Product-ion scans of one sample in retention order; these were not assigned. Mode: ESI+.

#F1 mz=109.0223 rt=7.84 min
masses = { 67.0542,67.9548,77.9987,86.0063,87.0041,95.0116,96.0093 };
heights = { 4,5,6,32,100,6,25 };

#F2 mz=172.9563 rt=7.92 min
masses = { 90.9033,99.0033,122.0191,131.9297,132.0035,145.0348,149.9405,150.0143,167.9505,172.9565 };
heights = { 55,18,64,31,13,9,100,86,7,31 };

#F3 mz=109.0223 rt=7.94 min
masses = { 67.9557,77.9986,86.0063,87.0040,95.0117,96.0093,109.0223 };
heights = { 6,5,36,100,8,26,7 };

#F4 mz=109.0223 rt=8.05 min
masses = { 67.9555,72.9371,77.9989,86.0063,87.0041,95.0117,96.0093,109.0220 };
heights = { 6,4,5,40,100,7,18,6 };

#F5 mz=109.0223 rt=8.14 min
masses = { 72.9371,77.9986,86.0063,87.0040,95.0117,96.0093,98.0138 };
heights = { 5,6,40,100,10,21,4 };

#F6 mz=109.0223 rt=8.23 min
masses = { 77.9985,86.0063,87.0040,95.0117,96.0093,109.0221 };
heights = { 8,30,100,9,20,6 };

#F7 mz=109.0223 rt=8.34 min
masses = { 77.9985,86.0063,87.0040,95.0115,96.0093,109.0224 };
heights = { 7,37,100,8,21,5 };

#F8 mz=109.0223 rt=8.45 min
masses = { 77.9985,86.0063,87.0040,95.0116,96.0093,98.0134,109.0222 };
heights = { 7,37,100,7,20,4,6 };

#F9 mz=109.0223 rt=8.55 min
masses = { 77.9984,86.0063,87.0040,95.0117,96.0093,98.0131,109.0222 };
heights = { 6,41,100,6,23,5,4 };

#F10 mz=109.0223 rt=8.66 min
masses = { 77.9986,86.0063,87.0040,95.0118,96.0093,109.0221 };
heights = { 8,38,100,7,24,8 };

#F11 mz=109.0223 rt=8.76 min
masses = { 67.0542,77.9985,86.0063,87.0040,95.0117,96.0093,98.0133,109.0220 };
heights = { 4,7,41,100,7,26,5,6 };

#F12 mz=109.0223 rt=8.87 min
masses = { 77.9986,86.0063,87.0040,95.0118,96.0093,98.0135,109.0223 };
heights = { 6,34,100,8,20,6,8 };

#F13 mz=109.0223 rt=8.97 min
masses = { 77.9984,86.0063,87.0040,95.0117,96.0092,98.0130,109.0221 };
heights = { 6,35,100,8,21,4,5 };

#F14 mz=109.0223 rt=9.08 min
masses = { 77.9987,86.0063,87.0040,95.0117,96.0093,98.0139,109.0221 };
heights = { 6,44,100,10,23,4,7 };

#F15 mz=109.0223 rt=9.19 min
masses = { 77.9984,86.0063,87.0041,95.0117,96.0094,109.0223 };
heights = { 6,35,100,9,23,8 };

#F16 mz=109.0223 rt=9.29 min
masses = { 77.9984,86.0063,87.0040,95.0116,96.0093,109.0222 };
heights = { 6,33,100,9,19,6 };

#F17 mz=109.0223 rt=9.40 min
masses = { 77.9986,86.0063,87.0040,95.0116,96.0093,98.0130,109.0222 };
heights = { 5,36,100,8,23,4,7 };

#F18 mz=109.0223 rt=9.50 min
masses = { 77.9985,86.0063,87.0040,95.0118,96.0093,98.0135,109.0222 };
heights = { 4,33,100,8,20,6,7 };

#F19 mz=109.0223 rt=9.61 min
masses = { 68.0495,77.9984,86.0063,87.0040,95.0117,96.0093,98.0135,109.0222 };
heights = { 4,9,39,100,7,25,8,6 };

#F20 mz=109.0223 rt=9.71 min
masses = { 77.9985,86.0063,87.0040,95.0118,96.0093,98.0140,109.0223 };
heights = { 6,32,100,8,24,4,9 };

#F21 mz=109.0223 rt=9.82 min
masses = { 68.0495,77.9986,86.0063,87.0040,95.0117,96.0093,98.0135,109.0221 };
heights = { 5,8,40,100,9,22,8,8 };

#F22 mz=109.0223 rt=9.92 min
masses = { 68.0495,77.9986,86.0063,87.0040,95.0116,96.0093,98.0135,109.0221 };
heights = { 5,6,36,100,10,23,6,6 };

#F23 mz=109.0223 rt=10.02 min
masses = { 68.0495,77.9987,86.0064,87.0041,95.0116,96.0093,98.0138,109.0221 };
heights = { 6,7,36,100,6,19,5,6 };

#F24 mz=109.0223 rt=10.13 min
masses = { 68.0496,77.9985,86.0063,87.0040,95.0116,96.0093,98.0135,109.0222 };
heights = { 6,7,33,100,10,19,6,7 };

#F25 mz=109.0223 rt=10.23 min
masses = { 68.0494,77.9986,86.0063,87.0041,95.0116,96.0093,98.0135,109.0221 };
heights = { 6,7,33,100,7,20,7,9 };

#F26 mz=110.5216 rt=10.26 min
masses = { 77.9985,87.0040,88.0042,96.0093,97.0094,99.0134 };
heights = { 5,100,5,21,5,5 };

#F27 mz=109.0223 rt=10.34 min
masses = { 68.0495,77.9986,86.0063,87.0041,95.0117,96.0093,98.0135,109.0223 };
heights = { 6,8,39,100,8,20,5,6 };

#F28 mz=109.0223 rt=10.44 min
masses = { 68.0496,72.9370,77.9986,81.0698,86.0063,87.0041,95.0118,96.0093,98.0135,109.0222 };
heights = { 7,4,5,4,38,100,7,20,10,7 };

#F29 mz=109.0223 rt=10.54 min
masses = { 68.0495,77.9985,81.0699,86.0063,87.0041,95.0117,96.0093,98.0136,109.0223 };
heights = { 9,7,5,36,100,8,15,7,7 };

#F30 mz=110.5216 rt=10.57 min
masses = { 69.0446,72.9372,77.9987,87.0041,88.0042,96.0094,97.0097 };
heights = { 4,4,6,100,8,29,7 };

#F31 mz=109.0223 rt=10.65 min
masses = { 68.0495,77.9985,81.0698,82.0650,86.0064,87.0041,95.0115,96.0093,98.0137,109.0222 };
heights = { 12,7,5,4,32,100,7,20,7,6 };

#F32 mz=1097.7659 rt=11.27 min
masses = { 503.2445,515.2443,531.2387,549.2509,559.2338,591.2600,608.2627,818.4608,819.4712,1097.7642 };
heights = { 35,24,74,23,45,86,26,29,100,29 };

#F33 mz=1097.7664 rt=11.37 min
masses = { 485.2357,503.2445,515.2437,531.2386,549.2491,559.2344,591.2603,608.2631,819.4713,1097.7628 };
heights = { 29,48,31,100,34,56,96,30,92,25 };

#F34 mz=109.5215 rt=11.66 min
masses = { 69.0449,77.9987,86.0064,87.0041,93.0449,96.0093 };
heights = { 11,5,6,100,4,20 };

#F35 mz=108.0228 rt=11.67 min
masses = { 67.0543,80.0493,85.0068,86.0063,93.0574,94.0122,95.0116,97.0154,108.0228 };
heights = { 8,4,100,32,18,33,7,8,21 };

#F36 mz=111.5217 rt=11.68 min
masses = { 78.9988,88.0043,89.0020,97.0097,98.0073,106.0148,107.0127 };
heights = { 4,100,30,93,31,13,4 };

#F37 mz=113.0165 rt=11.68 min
masses = { 59.0606,80.9954,89.0019,90.0009,98.0074,99.0061,101.0112,108.0114,110.0159,113.0166 };
heights = { 6,6,30,80,35,100,30,8,9,14 };

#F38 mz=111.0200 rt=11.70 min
masses = { 54.8923,57.0669,87.0040,88.0042,89.0019,97.0096,98.0069,106.0147,107.0123,111.0201 };
heights = { 5,5,8,85,7,100,13,11,5,8 };

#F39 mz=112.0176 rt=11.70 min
masses = { 88.0042,89.0020,97.0097,98.0073,100.0116,107.0128,112.0183 };
heights = { 12,88,11,100,7,12,8 };

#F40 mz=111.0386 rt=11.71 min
masses = { 87.0045,88.0043,89.0021,97.0097,98.0078,99.0133,106.0154 };
heights = { 13,80,7,100,9,4,10 };

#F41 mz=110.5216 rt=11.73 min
masses = { 77.9986,87.0041,88.0044,96.0094,97.0098 };
heights = { 5,100,7,24,8 };

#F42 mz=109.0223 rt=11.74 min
masses = { 77.9985,86.0063,87.0041,95.0117,96.0093 };
heights = { 6,40,100,7,19 };

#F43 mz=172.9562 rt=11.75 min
masses = { 90.9033,99.0033,122.0192,131.9297,132.0034,145.0352,149.9406,150.0143,167.9510,172.9564 };
heights = { 59,10,42,39,9,5,100,54,7,22 };

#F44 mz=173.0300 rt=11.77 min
masses = { 90.9033,99.0033,122.0192,131.9297,132.0035,145.0354,149.9405,150.0143,167.9508,173.0302 };
heights = { 61,14,53,40,13,6,100,72,8,12 };

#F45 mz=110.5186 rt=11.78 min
masses = { 77.9988,87.0041,96.0094 };
heights = { 6,100,24 };

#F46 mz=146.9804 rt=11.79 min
masses = { 64.9273,105.9537,123.9643,124.0149,142.0255,146.9804 };
heights = { 28,7,100,59,12,26 };

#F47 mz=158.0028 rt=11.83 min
masses = { 78.9969,97.0077,106.9919,120.0236,125.0024,130.0079,148.0186 };
heights = { 9,50,32,6,100,8,18 };

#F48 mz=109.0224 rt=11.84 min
masses = { 77.9987,86.0064,87.0041,95.0118,96.0094 };
heights = { 6,36,100,6,23 };

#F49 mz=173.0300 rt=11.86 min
masses = { 90.9033,99.0034,122.0192,131.9297,132.0035,145.0355,149.9406,150.0143,167.9510,173.0302 };
heights = { 53,17,66,40,17,5,100,99,7,11 };

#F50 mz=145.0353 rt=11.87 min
masses = { 62.9292,97.0077,121.9661,122.0192,140.0302,145.0356 };
heights = { 15,8,56,100,8,12 };

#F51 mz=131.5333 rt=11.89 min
masses = { 57.0338,72.0444,90.9034,97.0078,99.0034,122.0192 };
heights = { 10,4,7,16,55,100 };

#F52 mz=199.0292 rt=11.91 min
masses = { 74.0964,78.9969,97.0077,106.9919,125.0024,130.0079,148.0186,158.0029,176.0133 };
heights = { 10,7,25,39,100,5,10,46,30 };

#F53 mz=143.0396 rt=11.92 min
masses = { 68.9981,78.9969,97.0079,102.0134,120.0235,125.0231,138.0341 };
heights = { 14,11,32,12,100,12,65 };

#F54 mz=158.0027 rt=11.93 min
masses = { 78.9970,97.0077,106.9919,125.0024,130.0078,148.0185 };
heights = { 11,47,34,100,5,10 };

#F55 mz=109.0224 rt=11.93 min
masses = { 77.9986,86.0063,87.0040,95.0117,96.0093 };
heights = { 6,30,100,6,21 };

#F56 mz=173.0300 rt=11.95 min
masses = { 90.9033,99.0033,122.0192,131.9296,132.0034,145.0352,149.9405,150.0143,167.9507,173.0301 };
heights = { 36,18,68,25,16,5,70,100,4,9 };

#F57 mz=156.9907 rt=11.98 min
masses = { 56.9650,74.9377,92.9482,97.0077,106.9919,115.9640,125.0024,133.9745,148.0185,156.9906 };
heights = { 18,19,9,45,27,48,100,25,13,7 };

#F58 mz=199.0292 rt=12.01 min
masses = { 74.0964,78.9969,97.0077,106.9919,125.0024,130.0078,148.0186,158.0029,176.0133 };
heights = { 12,6,26,41,100,5,8,47,30 };

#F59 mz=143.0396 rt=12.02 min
masses = { 78.9970,83.9619,84.9595,97.0077,97.0289,112.8517,120.0235,125.0233,138.0339,140.1053 };
heights = { 11,5,6,27,9,5,100,15,45,5 };

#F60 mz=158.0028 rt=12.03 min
masses = { 78.9969,97.0077,106.9919,125.0024,130.0078,148.0186 };
heights = { 11,47,33,100,4,8 };

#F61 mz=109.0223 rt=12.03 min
masses = { 77.9986,86.0064,87.0041,95.0118,96.0093 };
heights = { 6,36,100,7,21 };

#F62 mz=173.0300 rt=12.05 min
masses = { 90.9033,99.0033,122.0191,131.9297,132.0034,149.9405,150.0142,167.9512,173.0302 };
heights = { 31,17,64,19,17,60,100,5,6 };

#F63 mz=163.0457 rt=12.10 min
masses = { 116.9661,122.0190,138.0341,139.9819,140.0297,163.0459 };
heights = { 5,6,8,11,100,57 };

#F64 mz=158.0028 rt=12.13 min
masses = { 78.9969,97.0076,106.9919,125.0024,148.0185 };
heights = { 9,45,34,100,6 };

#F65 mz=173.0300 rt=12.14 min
masses = { 90.9033,99.0033,122.0191,131.9296,132.0034,149.9404,150.0142,167.9509,173.0301 };
heights = { 28,19,68,15,17,55,100,5,7 };

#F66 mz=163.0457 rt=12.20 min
masses = { 116.9661,122.0190,138.0340,139.9819,140.0297,163.0459 };
heights = { 7,8,8,13,100,54 };

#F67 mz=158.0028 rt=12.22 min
masses = { 78.9969,97.0076,106.9918,125.0024 };
heights = { 9,45,30,100 };

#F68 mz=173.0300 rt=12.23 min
masses = { 90.9033,99.0033,122.0191,131.9297,132.0034,149.9405,150.0142,167.9507,173.0301 };
heights = { 27,18,71,13,17,56,100,4,7 };

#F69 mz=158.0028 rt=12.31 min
masses = { 78.9969,97.0076,106.9919,125.0024 };
heights = { 9,48,31,100 };

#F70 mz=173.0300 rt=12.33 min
masses = { 90.9033,99.0032,122.0191,131.9296,132.0034,149.9404,150.0142,173.0300 };
heights = { 28,17,67,12,16,51,100,5 };

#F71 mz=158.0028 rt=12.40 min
masses = { 78.9969,97.0077,106.9919,125.0024 };
heights = { 9,45,30,100 };

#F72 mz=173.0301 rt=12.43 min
masses = { 90.9033,99.0033,122.0191,131.9297,132.0034,149.9405,150.0142,167.9510 };
heights = { 24,17,66,12,17,50,100,5 };

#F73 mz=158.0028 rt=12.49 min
masses = { 78.9969,97.0076,106.9918,125.0023 };
heights = { 8,47,31,100 };

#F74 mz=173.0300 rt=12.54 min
masses = { 90.9033,99.0033,122.0191,131.9297,132.0034,149.9405,150.0142,167.9511 };
heights = { 24,19,64,10,14,47,100,5 };

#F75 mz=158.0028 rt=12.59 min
masses = { 78.9969,97.0076,106.9919,125.0024 };
heights = { 8,44,29,100 };

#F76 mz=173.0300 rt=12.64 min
masses = { 90.9033,99.0033,122.0191,131.9296,132.0034,149.9405,150.0142,167.9510,173.0299 };
heights = { 24,20,67,11,16,47,100,5,4 };

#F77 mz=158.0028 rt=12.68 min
masses = { 78.9969,97.0076,106.9919,125.0024 };
heights = { 8,46,30,100 };

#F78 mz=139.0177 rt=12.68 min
masses = { 56.9650,68.9076,80.9446,93.0704,115.9700,116.9659,116.9727,121.0393 };
heights = { 100,10,8,6,9,47,6,13 };

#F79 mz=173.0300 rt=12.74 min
masses = { 90.9033,99.0032,122.0191,131.9296,132.0034,149.9405,150.0142,167.9510 };
heights = { 21,19,66,11,15,48,100,4 };

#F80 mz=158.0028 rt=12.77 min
masses = { 78.9969,97.0076,106.9919,125.0024 };
heights = { 8,46,30,100 };

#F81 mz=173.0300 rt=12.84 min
masses = { 90.9033,99.0032,122.0191,131.9296,132.0034,149.9404,150.0142 };
heights = { 21,18,65,11,17,41,100 };

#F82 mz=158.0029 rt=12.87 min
masses = { 78.9969,97.0076,106.9919,125.0024 };
heights = { 7,43,30,100 };

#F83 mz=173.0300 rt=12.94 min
masses = { 90.9033,99.0033,122.0191,131.9297,132.0034,149.9405,150.0142 };
heights = { 19,21,67,9,16,40,100 };

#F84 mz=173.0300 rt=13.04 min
masses = { 90.9033,99.0033,122.0191,131.9296,132.0034,149.9405,150.0142,167.9510 };
heights = { 20,18,65,10,17,44,100,4 };

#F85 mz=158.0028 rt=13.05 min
masses = { 78.9969,97.0077,106.9919,125.0024 };
heights = { 9,51,31,100 };

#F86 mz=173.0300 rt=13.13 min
masses = { 90.9033,99.0033,122.0191,131.9295,132.0034,149.9404,150.0142 };
heights = { 16,18,68,9,17,39,100 };

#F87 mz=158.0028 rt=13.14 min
masses = { 78.9969,97.0077,106.9919,125.0024 };
heights = { 7,45,28,100 };

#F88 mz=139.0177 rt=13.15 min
masses = { 56.9650,80.9448,97.0650,97.9911,111.0438,111.0550,115.9700,116.9659,121.0289,121.0388 };
heights = { 100,6,4,5,8,4,5,48,6,9 };

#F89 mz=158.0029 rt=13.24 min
masses = { 78.9969,97.0076,106.9919,125.0024 };
heights = { 8,47,31,100 };

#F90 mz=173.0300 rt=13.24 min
masses = { 90.9033,99.0033,122.0191,131.9297,132.0033,149.9404,150.0142 };
heights = { 15,19,64,7,16,34,100 };

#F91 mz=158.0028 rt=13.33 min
masses = { 78.9969,97.0076,106.9919,125.0024 };
heights = { 8,45,29,100 };

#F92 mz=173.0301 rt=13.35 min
masses = { 90.9032,99.0033,122.0191,131.9296,132.0033,149.9404,150.0142 };
heights = { 16,20,69,10,16,36,100 };

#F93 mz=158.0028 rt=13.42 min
masses = { 78.9969,97.0076,106.9919,125.0024 };
heights = { 9,48,30,100 };

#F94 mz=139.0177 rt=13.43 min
masses = { 56.9650,57.9490,80.9448,97.9913,111.0439,115.9698,116.9659,121.0397 };
heights = { 100,6,10,6,9,8,48,7 };

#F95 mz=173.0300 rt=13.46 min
masses = { 90.9033,99.0033,122.0191,131.9296,132.0033,149.9405,150.0142,173.0299 };
heights = { 16,18,68,8,15,32,100,4 };

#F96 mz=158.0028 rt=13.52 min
masses = { 78.9969,97.0077,106.9919,125.0024 };
heights = { 8,45,28,100 };

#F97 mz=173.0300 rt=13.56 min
masses = { 90.9033,99.0033,122.0191,131.9297,132.0035,149.9404,150.0142 };
heights = { 15,19,68,9,17,25,100 };

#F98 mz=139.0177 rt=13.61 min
masses = { 56.9650,58.9985,69.9270,80.9448,97.9912,115.9699,116.9657,121.0402 };
heights = { 100,5,5,15,5,8,35,9 };

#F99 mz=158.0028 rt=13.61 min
masses = { 78.9969,97.0076,106.9919,125.0024 };
heights = { 8,50,30,100 };

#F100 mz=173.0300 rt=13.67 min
masses = { 90.9033,99.0033,122.0191,131.9297,132.0034,149.9405,150.0142 };
heights = { 14,19,73,8,16,34,100 };

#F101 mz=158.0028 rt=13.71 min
masses = { 78.9969,97.0076,106.9918,125.0024 };
heights = { 8,48,32,100 };

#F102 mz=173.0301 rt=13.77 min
masses = { 90.9033,99.0033,122.0192,131.9297,132.0034,149.9405,150.0143 };
heights = { 16,20,71,8,17,35,100 };

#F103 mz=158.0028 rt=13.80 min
masses = { 78.9970,97.0077,106.9919,125.0024 };
heights = { 8,48,30,100 };

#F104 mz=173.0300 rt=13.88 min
masses = { 90.9033,99.0033,122.0191,131.9297,132.0034,149.9404,150.0142 };
heights = { 14,16,69,8,17,31,100 };

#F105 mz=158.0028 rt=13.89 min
masses = { 78.9969,97.0077,106.9919,125.0024 };
heights = { 8,47,30,100 };

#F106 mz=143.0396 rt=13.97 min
masses = { 69.0077,69.0107,78.9968,84.9597,97.0076,102.0129,120.0235,125.0231,138.0335 };
heights = { 5,5,6,12,21,6,100,15,9 };

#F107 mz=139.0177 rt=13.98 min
masses = { 56.9650,65.9958,80.9451,115.9697,116.9658,121.0395 };
heights = { 100,6,7,7,46,9 };

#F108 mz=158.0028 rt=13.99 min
masses = { 78.9969,97.0076,106.9919,125.0024 };
heights = { 8,48,31,100 };

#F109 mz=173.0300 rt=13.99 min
masses = { 90.9033,99.0033,122.0191,131.9296,132.0033,149.9404,150.0142 };
heights = { 13,17,65,6,16,28,100 };

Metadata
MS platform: Q Exactive Plus
Sample: run type: blank; method: Q Exactive Plus, positive ESI
Title: 18 Bacterial Strains 03092020
MassIVE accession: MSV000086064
